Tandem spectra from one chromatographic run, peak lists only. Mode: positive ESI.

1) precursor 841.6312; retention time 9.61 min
mz,intensity
839.137,999
838.636,798
839.639,691
173.153,425
115.111,172
117.091,133
231.195,117
698.979,70
839.048,60
233.176,58
445.316,58
699.497,58
174.155,56
175.133,56
603.401,54
832.612,54
698.499,53
830.618,51

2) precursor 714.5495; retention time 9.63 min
mz,intensity
173.155,999
713.026,932
711.024,825
115.112,747
231.194,737
327.759,699
174.155,689
710.526,640
711.532,631
289.238,611
175.131,544
233.175,544
347.276,466
330.237,456
389.282,446
443.834,437
299.241,408
117.090,388

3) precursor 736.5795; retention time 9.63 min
mz,intensity
733.519,999
733.015,774
734.521,571
227.199,380
173.152,367
734.016,326
733.155,279
233.176,272
231.190,251
698.990,231
255.224,211
699.484,204
117.090,183
363.292,183
227.157,177
732.452,177
735.027,177
255.192,170

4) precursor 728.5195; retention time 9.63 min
mz,intensity
725.530,999
725.028,570
726.032,552
726.532,216
728.511,204
173.151,65
717.021,39
115.110,37
716.517,36
243.174,27
311.219,23
369.264,22

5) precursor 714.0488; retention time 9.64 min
mz,intensity
173.152,999
231.193,729
298.739,487
269.719,377
115.111,362
117.090,316
711.020,303
327.758,270
243.176,264
270.217,264
289.240,264
233.172,239
710.528,239
405.317,233
710.028,224
328.262,221
356.781,218
386.305,184

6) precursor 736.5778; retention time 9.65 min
mz,intensity
733.013,999
734.020,689
733.521,612
173.152,427
734.522,238
735.003,230
174.157,213
735.015,197
699.481,177
227.197,173
233.173,161
728.056,153
728.545,153
231.190,141
732.529,117
277.878,109
117.091,105
640.414,105

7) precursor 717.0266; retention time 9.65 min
mz,intensity
714.037,999
714.536,699
715.041,414
173.152,354
231.194,293
175.131,209
717.021,209
117.091,180
115.111,178
289.236,157
272.199,141
233.173,138
356.780,137
270.216,131
299.239,114
328.262,100
347.281,92
405.325,92

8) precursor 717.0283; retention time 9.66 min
mz,intensity
714.540,999
714.039,944
173.152,770
715.041,442
231.194,352
115.111,336
117.090,305
233.175,255
269.715,249
175.130,203
298.738,168
327.759,165
289.233,164
299.242,133
272.193,123
270.218,121
385.801,106
328.266,99

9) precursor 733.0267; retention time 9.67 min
mz,intensity
733.016,999
729.012,307
729.515,282
115.110,269
730.024,196
173.153,122
728.507,107
730.522,78
698.519,69
728.051,68
117.090,63
724.989,63
699.000,58
371.302,51
728.546,51
731.053,51
714.040,50
730.578,50

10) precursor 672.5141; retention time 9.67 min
mz,intensity
672.506,999
669.974,240
173.152,213
117.089,143
670.465,137
233.174,121
270.240,106
628.481,91
669.461,88
670.509,88
661.454,85
115.112,79
336.765,79
369.259,79
391.254,79
424.338,79
453.859,79
213.152,76

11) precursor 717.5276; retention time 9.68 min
mz,intensity
173.152,999
714.538,936
714.040,928
115.111,509
117.090,457
715.040,417
231.195,379
298.740,323
233.173,317
269.718,312
175.132,266
289.237,232
327.760,229
715.545,213
347.282,180
328.264,154
299.240,146
717.518,134

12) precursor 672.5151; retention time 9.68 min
mz,intensity
672.510,999
669.468,217
670.478,206
669.977,150
173.157,112
283.261,112
233.176,109
117.097,94
385.802,91
311.216,88
115.076,82
418.816,82
627.989,82
269.725,79
356.767,76
444.353,76
309.245,73
327.760,73

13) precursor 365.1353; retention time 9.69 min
mz,intensity
365.136,999
243.095,54
158.975,37
332.148,33
226.938,28

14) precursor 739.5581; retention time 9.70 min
mz,intensity
736.568,999
737.069,793
737.571,388
739.548,273
736.497,125
173.153,70
736.998,70
735.999,64
735.492,56
117.088,49
115.111,36
728.555,31
728.053,23
729.054,21

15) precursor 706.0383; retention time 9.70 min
mz,intensity
173.152,999
231.195,733
365.134,556
117.090,433
349.254,392
233.175,351
289.238,327
115.111,310
174.154,283
523.385,232
175.129,222
704.503,215
291.215,208
703.496,188
407.299,181
465.342,160
706.030,157
159.136,143

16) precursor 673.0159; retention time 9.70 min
mz,intensity
673.008,999
669.463,361
670.495,264
233.173,219
269.717,179
301.220,175
627.468,175
173.152,171
670.550,158
175.132,154
283.266,150
671.514,138
115.112,114
407.299,114
231.192,106
101.093,102
117.081,102
176.138,102

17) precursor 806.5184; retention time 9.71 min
mz,intensity
728.011,999
727.507,995
725.530,473
728.517,311
725.030,278
723.056,147
726.033,137
726.545,104
804.578,104
722.548,100
804.082,92
729.009,88
115.109,84
337.099,74
738.514,72
723.563,68
727.034,65
253.213,63

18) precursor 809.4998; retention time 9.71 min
mz,intensity
727.505,999
728.010,796
728.513,406
725.529,200
725.031,198
726.037,153
729.016,90
117.086,53
726.549,52
173.155,51
726.472,47
729.507,47
487.313,45
807.972,43
729.194,39
806.610,39
727.402,38
806.546,36

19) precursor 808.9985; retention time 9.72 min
mz,intensity
727.505,999
728.006,851
728.510,547
725.528,330
725.025,324
726.034,146
729.008,134
735.483,88
806.953,77
729.515,76
726.538,74
173.153,67
807.468,59
805.555,49
724.058,47
157.125,44
193.949,40
145.122,39

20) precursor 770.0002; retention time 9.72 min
mz,intensity
728.008,999
727.508,575
769.995,509
728.507,324
767.557,139
735.496,130
729.013,109
768.076,109
735.992,97
729.508,94
766.603,91
186.135,88
309.216,82
745.483,82
496.657,79
742.498,79
727.750,76
736.484,76

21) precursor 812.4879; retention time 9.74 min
mz,intensity
728.009,999
727.507,987
728.508,451
729.013,259
729.514,82
736.491,67
809.610,65
735.507,62
810.626,62
810.583,50
728.109,45
810.094,43
555.205,40
347.292,39
340.783,37
809.935,37
737.002,36
808.852,36

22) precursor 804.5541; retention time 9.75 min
mz,intensity
727.507,999
728.008,718
725.027,683
725.532,371
722.551,295
723.049,286
726.032,238
728.512,201
726.526,196
802.097,166
723.553,159
801.595,150
157.122,143
802.038,120
175.131,115
802.593,113
173.154,95
115.112,92

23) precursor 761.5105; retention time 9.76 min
mz,intensity
727.507,999
728.007,872
761.499,427
728.506,363
729.015,270
759.570,84
758.077,77
714.029,75
729.512,70
742.492,64
757.565,64
115.076,52
269.247,52
758.905,52
173.146,50
307.735,50
719.578,50
726.994,50

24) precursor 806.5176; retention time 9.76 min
mz,intensity
728.008,999
727.507,974
725.029,694
725.528,450
728.509,342
722.554,303
804.582,246
726.033,237
804.078,203
173.154,186
723.051,182
117.092,156
729.008,137
802.597,121
231.195,106
175.128,102
803.091,98
115.073,94

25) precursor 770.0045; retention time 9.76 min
mz,intensity
727.501,999
728.010,689
735.486,310
728.513,297
116.082,153
767.567,132
173.149,124
736.487,116
767.501,111
712.232,107
729.505,107
157.127,103
223.100,103
600.846,103
672.426,103
739.000,103
745.467,103
355.779,99

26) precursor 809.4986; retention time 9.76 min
mz,intensity
727.508,999
728.008,897
728.515,369
725.029,234
725.529,209
726.032,160
729.016,130
115.110,89
726.535,73
173.151,42
806.566,41
807.052,38
807.567,37
729.518,34
217.115,32
446.330,32
727.192,32
99.079,31

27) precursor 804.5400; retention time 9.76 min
mz,intensity
727.508,999
725.532,798
728.005,757
725.025,693
722.546,496
726.029,306
728.512,280
802.589,265
802.098,224
117.090,220
723.053,209
723.548,209
801.611,190
173.151,145
273.196,142
371.239,138
233.171,134
801.535,127

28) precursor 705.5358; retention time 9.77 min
mz,intensity
173.153,999
231.193,792
175.132,478
117.090,323
115.111,301
365.137,228
233.176,225
289.236,210
705.533,210
348.271,204
407.296,201
291.214,177
261.208,155
115.074,137
347.281,137
232.202,131
349.264,128
174.155,119

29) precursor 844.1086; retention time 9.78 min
mz,intensity
841.616,999
841.112,818
842.116,811
728.016,147
727.502,134
231.192,103
840.140,103
173.153,101
840.647,83
115.112,73
348.286,62
842.454,58
311.220,56
429.281,56
841.950,54
729.004,52
842.326,52
728.519,49

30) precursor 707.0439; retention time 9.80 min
mz,intensity
173.152,999
231.193,623
291.214,329
117.090,251
289.234,233
115.111,230
175.131,220
407.302,208
233.172,205
349.255,189
365.131,189
174.155,180
232.195,177
705.527,161
581.417,121
350.265,118
705.025,109
532.401,105

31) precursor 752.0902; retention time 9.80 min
mz,intensity
750.581,999
173.156,651
175.137,550
727.529,348
371.795,326
749.825,314
714.037,292
285.806,281
748.508,269
749.559,269
115.075,258
334.082,247
371.390,247
337.843,236
714.556,236
728.005,236
216.925,224
715.549,224

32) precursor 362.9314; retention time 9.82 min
mz,intensity
107.970,999
164.077,814
158.967,721
163.074,629
361.144,444
151.093,426
105.031,407
243.093,333
226.957,296

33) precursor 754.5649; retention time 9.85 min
mz,intensity
751.569,999
752.075,876
754.555,568
752.575,560
173.151,182
117.085,131
226.948,103
233.175,90
744.054,90
231.194,72
298.765,72
133.083,69
157.120,64
174.142,62
369.274,62
100.127,59
115.111,59
268.898,59

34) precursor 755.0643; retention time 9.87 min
mz,intensity
752.072,999
752.570,878
751.577,604
755.055,408
753.077,365
173.153,310
117.093,209
233.175,179
115.109,147
175.130,114
751.655,111
226.946,101
271.221,91
173.123,88
728.561,85
743.553,85
298.738,78
330.732,78

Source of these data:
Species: Homo sapiens
MS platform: maXis
Material: skin swab
Data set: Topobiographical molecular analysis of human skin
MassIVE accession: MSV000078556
